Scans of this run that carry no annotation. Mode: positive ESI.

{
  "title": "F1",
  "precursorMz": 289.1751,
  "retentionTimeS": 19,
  "msms": [[81.051, 52], [82.943, 57], [86.993, 77], [96.079, 101], [97.084, 70], [109.062, 54], [113.019, 49], [114.089, 238], [118.083, 78], [134.022, 49], [140.071, 999], [141.074, 55], [142.949, 47], [162.091, 62], [167.058, 54], [172.098, 52], [174.052, 49], [175.056, 55], [175.119, 52], [181.091, 83], [202.003, 68], [244.873, 55]]
}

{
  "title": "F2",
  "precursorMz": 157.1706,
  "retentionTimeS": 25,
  "msms": [[83.050, 506], [111.005, 150], [111.060, 154], [127.089, 185], [140.143, 493], [141.146, 66], [154.946, 141], [157.172, 999]]
}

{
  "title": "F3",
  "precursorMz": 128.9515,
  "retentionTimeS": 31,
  "msms": [[84.044, 425], [84.081, 999], [114.970, 104]]
}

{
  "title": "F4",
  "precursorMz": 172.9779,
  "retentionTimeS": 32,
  "msms": [[74.953, 119], [84.080, 115], [84.959, 999], [86.099, 134], [90.945, 100], [91.954, 171], [99.005, 149], [100.076, 149], [105.935, 137], [114.960, 119], [119.951, 279], [120.959, 126], [120.980, 230], [122.016, 89], [123.101, 100], [125.916, 97], [125.964, 74], [129.063, 85], [136.933, 134], [136.953, 100], [145.144, 130], [154.966, 130]]
}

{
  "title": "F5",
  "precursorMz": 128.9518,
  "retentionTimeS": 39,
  "msms": [[75.917, 48], [84.080, 999], [84.959, 225], [86.964, 195], [86.987, 192], [103.996, 166], [118.034, 77]]
}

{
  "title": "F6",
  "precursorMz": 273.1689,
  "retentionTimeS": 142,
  "msms": [[80.061, 66], [91.055, 108], [95.048, 126], [97.066, 115], [99.045, 126], [100.047, 126], [109.063, 131], [111.042, 113], [111.080, 119], [113.061, 159], [121.103, 133], [123.126, 73], [129.068, 68], [130.061, 68], [135.045, 75], [137.098, 84], [139.077, 157], [179.106, 75], [185.063, 88], [197.073, 79], [199.134, 102], [273.170, 999]]
}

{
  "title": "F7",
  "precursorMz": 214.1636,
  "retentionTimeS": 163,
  "msms": [[75.027, 79], [77.005, 177], [77.042, 107], [79.021, 999], [80.020, 90], [81.000, 56], [93.036, 52], [95.015, 138], [96.051, 63], [97.034, 64], [97.051, 68], [98.032, 82], [103.060, 60], [115.055, 56], [117.050, 70], [117.069, 101], [119.085, 62], [123.081, 74], [123.116, 88], [131.072, 57], [135.086, 48], [163.037, 62]]
}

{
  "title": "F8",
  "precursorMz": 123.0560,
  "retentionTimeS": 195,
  "msms": [[78.034, 93], [80.050, 630], [96.044, 583], [106.030, 184], [123.057, 999]]
}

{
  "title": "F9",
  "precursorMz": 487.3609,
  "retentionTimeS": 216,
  "msms": [[79.057, 40], [86.098, 67], [92.056, 37], [96.086, 49], [97.101, 70], [111.065, 36], [123.116, 34], [129.018, 33], [133.097, 39], [151.112, 34], [155.083, 39], [166.999, 40], [186.105, 36], [191.106, 41], [195.956, 33], [213.093, 40], [215.956, 39], [254.099, 41], [255.962, 44], [340.353, 37], [485.335, 46], [487.363, 999]]
}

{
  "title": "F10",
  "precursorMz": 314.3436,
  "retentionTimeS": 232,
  "msms": [[83.084, 107], [108.047, 232], [109.042, 86], [125.061, 111], [133.096, 159], [137.058, 100], [140.995, 76], [141.049, 162], [148.954, 142], [161.057, 69], [165.164, 114], [173.924, 80], [175.081, 80], [195.065, 121], [240.131, 107], [266.085, 107], [266.283, 138], [274.300, 111], [296.332, 173], [312.372, 104], [314.342, 999]]
}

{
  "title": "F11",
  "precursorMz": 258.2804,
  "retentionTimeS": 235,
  "msms": [[84.081, 126], [85.101, 95], [88.080, 153], [95.085, 126], [100.111, 114], [114.087, 46], [159.121, 122], [171.116, 122], [212.144, 88], [219.104, 126], [258.281, 999]]
}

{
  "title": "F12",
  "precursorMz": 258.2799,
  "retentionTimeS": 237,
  "msms": [[76.038, 119], [81.067, 194], [86.097, 186], [95.057, 159], [98.099, 131], [109.048, 103], [127.077, 301], [130.998, 131], [146.096, 95], [151.074, 166], [163.122, 119], [258.281, 999]]
}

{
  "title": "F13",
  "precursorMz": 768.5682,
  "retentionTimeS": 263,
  "msms": [[86.097, 244], [125.000, 195], [184.075, 999], [185.078, 92], [186.081, 35]]
}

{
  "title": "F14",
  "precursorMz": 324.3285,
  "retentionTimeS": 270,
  "msms": [[79.053, 106], [82.065, 217], [96.079, 121], [116.071, 109], [123.087, 121], [266.281, 60], [306.315, 383], [307.317, 193], [324.330, 999]]
}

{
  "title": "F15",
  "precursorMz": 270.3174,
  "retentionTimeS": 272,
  "msms": [[87.978, 189], [101.117, 147], [105.068, 131], [114.965, 69], [147.011, 131], [171.017, 93], [177.978, 58], [186.188, 139], [229.977, 104], [240.132, 81], [270.320, 999]]
}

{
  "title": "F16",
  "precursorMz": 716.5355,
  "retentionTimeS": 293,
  "msms": [[81.070, 32], [86.096, 210], [125.000, 201], [184.074, 999], [185.077, 55], [577.518, 82]]
}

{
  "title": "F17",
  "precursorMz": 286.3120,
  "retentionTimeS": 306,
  "msms": [[84.080, 131], [85.101, 89], [91.057, 66], [148.089, 75], [233.906, 38], [268.294, 61], [284.305, 54], [286.311, 999]]
}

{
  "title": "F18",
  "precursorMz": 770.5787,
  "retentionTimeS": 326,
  "msms": [[79.054, 30], [86.097, 185], [93.070, 33], [95.086, 43], [125.001, 155], [184.075, 999], [185.078, 52], [629.554, 36]]
}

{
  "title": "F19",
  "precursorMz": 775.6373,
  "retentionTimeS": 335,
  "msms": [[86.097, 211], [125.000, 187], [184.075, 999], [185.078, 62]]
}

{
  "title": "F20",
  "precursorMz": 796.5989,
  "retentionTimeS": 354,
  "msms": [[86.097, 186], [125.000, 167], [184.074, 999], [185.078, 51]]
}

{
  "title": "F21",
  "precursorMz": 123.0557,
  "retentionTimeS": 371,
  "msms": [[78.032, 87], [80.049, 500], [96.043, 110], [106.075, 148], [123.054, 999]]
}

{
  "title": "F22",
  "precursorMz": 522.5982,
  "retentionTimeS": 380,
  "msms": [[85.099, 13], [97.101, 20], [105.108, 10], [125.001, 11], [184.076, 51], [226.249, 11], [254.292, 18], [264.272, 11], [270.314, 52], [271.316, 11], [280.301, 11], [282.315, 34], [299.057, 13], [436.477, 11], [492.550, 11], [516.265, 11], [519.553, 13], [519.766, 12], [520.439, 19], [520.581, 33], [520.731, 15], [522.598, 999]]
}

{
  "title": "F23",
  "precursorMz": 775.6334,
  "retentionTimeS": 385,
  "msms": [[81.070, 39], [86.096, 211], [95.086, 41], [125.000, 170], [184.074, 999], [185.078, 62], [631.565, 68]]
}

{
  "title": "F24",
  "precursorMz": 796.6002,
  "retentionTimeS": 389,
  "msms": [[81.071, 31], [86.097, 190], [125.000, 164], [184.075, 999], [185.077, 65]]
}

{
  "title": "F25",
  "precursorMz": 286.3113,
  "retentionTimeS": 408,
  "msms": [[82.062, 154], [119.069, 62], [189.108, 110], [286.309, 999]]
}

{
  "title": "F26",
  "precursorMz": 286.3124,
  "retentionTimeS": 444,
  "msms": [[82.077, 130], [96.044, 65], [130.059, 134], [209.106, 87], [228.894, 99], [267.161, 48], [267.862, 134], [268.299, 147], [269.753, 78], [273.143, 91], [284.240, 182], [284.295, 121], [286.312, 999]]
}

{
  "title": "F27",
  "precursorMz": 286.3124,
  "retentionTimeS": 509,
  "msms": [[91.054, 67], [124.040, 111], [130.998, 117], [147.119, 80], [171.119, 94], [246.195, 60], [284.295, 151], [286.316, 999]]
}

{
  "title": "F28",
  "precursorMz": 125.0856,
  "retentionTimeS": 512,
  "msms": [[83.059, 981], [84.064, 500], [107.060, 361], [125.085, 999]]
}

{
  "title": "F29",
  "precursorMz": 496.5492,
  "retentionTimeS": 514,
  "msms": [[85.102, 130], [86.098, 77], [212.219, 49], [226.254, 292], [227.259, 58], [240.275, 110], [254.286, 933], [255.289, 79], [268.284, 45], [270.281, 85], [270.315, 46], [282.318, 211], [283.317, 100], [338.369, 46], [352.397, 67], [381.432, 53], [436.493, 74], [464.516, 201], [465.524, 58], [494.231, 64], [494.568, 999], [496.549, 394]]
}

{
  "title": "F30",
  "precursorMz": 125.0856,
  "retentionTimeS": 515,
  "msms": [[78.026, 225], [81.052, 87], [83.062, 999], [84.057, 159], [107.054, 138], [110.047, 169]]
}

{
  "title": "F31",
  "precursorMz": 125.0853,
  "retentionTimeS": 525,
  "msms": [[81.052, 158], [83.060, 192], [84.052, 158], [87.938, 192], [96.047, 288], [107.060, 378], [110.083, 220], [119.957, 96], [125.082, 999]]
}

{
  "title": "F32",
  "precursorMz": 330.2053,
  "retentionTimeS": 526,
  "msms": [[83.061, 345], [108.059, 97], [124.086, 999], [125.071, 90], [140.081, 144], [148.087, 539], [149.070, 188], [165.112, 359], [190.098, 54], [198.118, 87], [207.122, 57], [284.157, 121], [287.304, 101]]
}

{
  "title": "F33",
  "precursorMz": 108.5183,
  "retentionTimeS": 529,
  "msms": [[74.935, 103], [92.948, 42], [97.009, 69], [106.016, 999], [106.073, 74], [107.002, 103]]
}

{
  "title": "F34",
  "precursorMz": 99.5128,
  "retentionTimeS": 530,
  "msms": [[88.005, 261], [92.947, 440], [97.009, 999]]
}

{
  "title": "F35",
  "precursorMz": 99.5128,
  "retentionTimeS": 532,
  "msms": [[74.937, 128], [76.933, 68], [84.947, 114], [88.006, 229], [89.000, 120], [92.947, 196], [94.945, 112], [97.009, 999], [98.005, 185]]
}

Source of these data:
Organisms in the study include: Mus musculus, Trypanosoma cruzi
Instrument: maXis
Title: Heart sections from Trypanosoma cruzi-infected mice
